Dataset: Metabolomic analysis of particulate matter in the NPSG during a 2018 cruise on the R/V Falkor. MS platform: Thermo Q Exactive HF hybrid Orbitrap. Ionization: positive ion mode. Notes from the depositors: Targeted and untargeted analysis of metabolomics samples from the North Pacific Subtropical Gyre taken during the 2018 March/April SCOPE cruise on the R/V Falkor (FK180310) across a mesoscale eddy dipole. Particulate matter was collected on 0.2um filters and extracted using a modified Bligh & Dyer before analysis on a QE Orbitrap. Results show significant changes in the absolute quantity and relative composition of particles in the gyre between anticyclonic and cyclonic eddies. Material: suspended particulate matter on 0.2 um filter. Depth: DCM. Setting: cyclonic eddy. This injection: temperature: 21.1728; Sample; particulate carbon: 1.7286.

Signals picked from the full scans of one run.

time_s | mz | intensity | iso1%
367 | 151.148 | 1.0e5 | -
367 | 111.067 | 5.0e4 | -
367 | 345.191 | 4.8e4 | -
367 | 221.154 | 4.8e4 | -
367 | 402.249 | 4.7e4 | -
367 | 84.056 | 4.6e4 | -
367 | 284.149 | 4.3e4 | -
368 | 171.065 | 1.6e5 | -
368 | 119.069 | 5.5e4 | -
368 | 97.102 | 4.9e4 | -
369 | 241.144 | 2.1e5 | -
369 | 424.255 | 5.9e4 | -
369 | 385.222 | 4.8e4 | -
369 | 230.175 | 4.7e4 | -
370 | 214.108 | 7.3e4 | -
370 | 315.301 | 5.5e4 | -
370 | 344.207 | 5.5e4 | -
370 | 235.133 | 4.6e4 | -
371 | 265.143 | 5.5e4 | -
371 | 244.118 | 4.8e4 | -
371 | 85.029 | 4.5e4 | -
371 | 240.143 | 4.4e4 | -
372 | 208.116 | 5.8e4 | -
372 | 83.086 | 5.4e4 | -
372 | 288.144 | 4.9e4 | -
372 | 354.213 | 4.7e4 | -
373 | 191.089 | 6.0e4 | -
377 | 205.123 | 5.0e4 | -
378 | 241.004 | 4.5e4 | -
378 | 111.044 | 1.8e5 | -
378 | 432.260 | 4.9e4 | -
379 | 188.128 | 2.1e5 | -
379 | 225.079 | 7.1e4 | -
379 | 381.231 | 4.4e4 | -
380 | 176.128 | 9.1e4 | -
380 | 448.255 | 4.7e4 | -
381 | 172.097 | 9.3e4 | -
381 | 184.097 | 6.4e4 | -
381 | 149.060 | 5.8e4 | -
381 | 358.222 | 5.3e4 | -
381 | 110.105 | 5.2e4 | -
381 | 117.103 | 4.7e4 | -
381 | 137.133 | 4.6e4 | -
381 | 268.155 | 4.4e4 | -
381 | 385.222 | 4.3e4 | -
382 | 147.081 | 6.2e4 | -
382 | 240.142 | 5.1e4 | -
382 | 424.255 | 4.9e4 | -
382 | 142.086 | 4.7e4 | -
382 | 318.228 | 4.7e4 | -
383 | 243.207 | 5.0e4 | -
383 | 339.180 | 5.0e4 | -
383 | 278.212 | 4.6e4 | -
384 | 107.050 | 4.4e4 | -
386 | 88.051 | 4.4e4 | -
386 | 284.150 | 4.4e4 | -
387 | 193.086 | 4.9e4 | -
387 | 167.154 | 4.2e4 | -
388 | 73.532 | 4.9e4 | -
389 | 186.113 | 1.7e5 | -
389 | 133.101 | 9.8e4 | -
389 | 140.107 | 5.6e4 | -
389 | 160.133 | 5.1e4 | -
389 | 147.984 | 4.9e4 | -
390 | 212.136 | 4.2e4 | -
392 | 198.113 | 6.0e4 | -
392 | 297.050 | 4.2e4 | -
392 | 268.155 | 4.1e4 | -
393 | 140.082 | 6.8e4 | -
393 | 220.155 | 5.5e4 | -
393 | 387.200 | 5.6e4 | -
393 | 119.069 | 5.1e4 | -
394 | 318.228 | 5.5e4 | -
394 | 84.056 | 5.4e4 | -
394 | 319.195 | 5.1e4 | -
395 | 209.085 | 9.2e4 | -
396 | 158.081 | 2.4e5 | -
396 | 139.087 | 6.4e4 | -
396 | 300.181 | 5.7e4 | -
396 | 339.180 | 5.1e4 | -
396 | 221.154 | 5.0e4 | -
397 | 96.089 | 6.2e4 | -
397 | 422.275 | 5.3e4 | -
397 | 362.181 | 5.3e4 | -
397 | 424.254 | 5.0e4 | -
398 | 60.065 | 4.8e4 | -
399 | 225.208 | 8.8e4 | -
399 | 110.035 | 8.5e4 | -
399 | 448.255 | 5.8e4 | -
399 | 222.149 | 5.5e4 | -
399 | 268.155 | 4.0e4 | -
400 | 139.050 | 2.8e5 | -
400 | 193.010 | 1.8e5 | -
400 | 438.270 | 5.6e4 | -
400 | 235.133 | 4.3e4 | -
401 | 187.097 | 1.4e5 | -
401 | 176.092 | 1.0e5 | -
401 | 218.003 | 6.9e4 | -
402 | 328.086 | 2.7e5 | -
402 | 225.123 | 6.9e4 | -
402 | 256.079 | 6.4e4 | -
402 | 240.123 | 6.3e4 | -
402 | 260.186 | 5.9e4 | -
402 | 230.175 | 4.3e4 | -
403 | 213.110 | 2.9e5 | -
403 | 135.030 | 2.1e5 | -
403 | 215.065 | 1.3e5 | -
403 | 196.021 | 1.3e5 | -
403 | 175.036 | 1.1e5 | -
403 | 216.107 | 7.7e4 | -
403 | 88.040 | 6.2e4 | -
403 | 315.143 | 5.6e4 | -
404 | 153.041 | 6.6e4 | -
404 | 402.249 | 6.0e4 | -
404 | 338.181 | 5.8e4 | -
404 | 83.015 | 4.4e4 | -
405 | 156.052 | 6.8e4 | -
405 | 122.072 | 6.8e4 | -
405 | 138.028 | 6.8e4 | -
405 | 259.154 | 5.0e4 | -
406 | 247.167 | 5.6e4 | -
406 | 157.122 | 4.9e4 | -
406 | 126.092 | 4.8e4 | -
406 | 396.223 | 4.7e4 | -
407 | 143.107 | 7.1e4 | -
407 | 144.102 | 7.0e4 | -
407 | 85.077 | 5.5e4 | -
407 | 161.133 | 5.0e4 | -
407 | 103.087 | 5.0e4 | -
408 | 137.984 | 6.4e4 | -
409 | 251.985 | 5.2e4 | -
410 | 146.118 | 2.9e5 | -
410 | 292.139 | 9.0e4 | -
410 | 127.050 | 7.4e4 | -
410 | 169.069 | 5.9e4 | -
410 | 147.081 | 5.5e4 | -
410 | 136.076 | 5.4e4 | -
410 | 153.102 | 5.3e4 | -
410 | 172.133 | 5.1e4 | -
410 | 265.143 | 4.9e4 | -
411 | 170.089 | 1.1e5 | -
411 | 222.149 | 5.6e4 | -
411 | 140.079 | 5.5e4 | -
411 | 432.260 | 4.5e4 | -
412 | 250.129 | 1.4e5 | -
412 | 93.041 | 6.6e4 | -
412 | 260.186 | 5.5e4 | -
412 | 272.186 | 5.1e4 | -
412 | 345.191 | 4.7e4 | -
412 | 200.128 | 4.3e4 | -
413 | 122.105 | 5.8e4 | -
415 | 83.086 | 5.1e4 | -
415 | 137.133 | 4.6e4 | -
416 | 147.048 | 2.1e5 | -
416 | 168.069 | 1.5e5 | -
416 | 367.094 | 1.5e5 | -
416 | 226.108 | 8.3e4 | -
416 | 206.139 | 8.1e4 | -
416 | 101.108 | 5.2e4 | -
416 | 111.067 | 5.1e4 | -
416 | 268.155 | 5.0e4 | -
416 | 239.089 | 4.5e4 | -
417 | 110.072 | 1.6e5 | -
417 | 123.007 | 8.2e4 | -
417 | 174.096 | 8.1e4 | -
417 | 125.045 | 5.0e4 | -
417 | 140.071 | 4.1e4 | -
417 | 166.086 | 3.1e5 | -
417 | 158.154 | 1.4e5 | -
417 | 240.123 | 5.7e4 | -
419 | 396.224 | 5.4e4 | -
422 | 103.087 | 5.1e4 | -
423 | 110.069 | 4.9e4 | -
423 | 121.966 | 4.8e4 | -
424 | 285.030 | 7.9e4 | -
424 | 125.130 | 6.2e4 | -
424 | 222.149 | 5.7e4 | -
425 | 80.132 | 2.8e5 | -
425 | 190.108 | 2.2e5 | -
425 | 63.064 | 1.4e5 | -
425 | 163.033 | 9.8e4 | -
425 | 404.228 | 7.9e4 | -
425 | 228.134 | 7.8e4 | -
425 | 330.191 | 6.8e4 | -
425 | 404.265 | 6.3e4 | -
425 | 354.051 | 5.9e4 | -
425 | 140.107 | 5.7e4 | -
425 | 259.154 | 5.7e4 | -
425 | 450.270 | 5.4e4 | -
425 | 310.311 | 5.1e4 | -
425 | 172.133 | 5.0e4 | -
426 | 137.984 | 6.2e4 | -
426 | 113.071 | 5.7e4 | -
426 | 219.989 | 5.3e4 | -
426 | 354.213 | 4.3e4 | -
427 | 183.029 | 6.0e4 | -
427 | 105.074 | 5.1e4 | -
427 | 197.009 | 4.8e4 | -
427 | 101.071 | 4.6e4 | -
428 | 244.935 | 5.9e4 | -
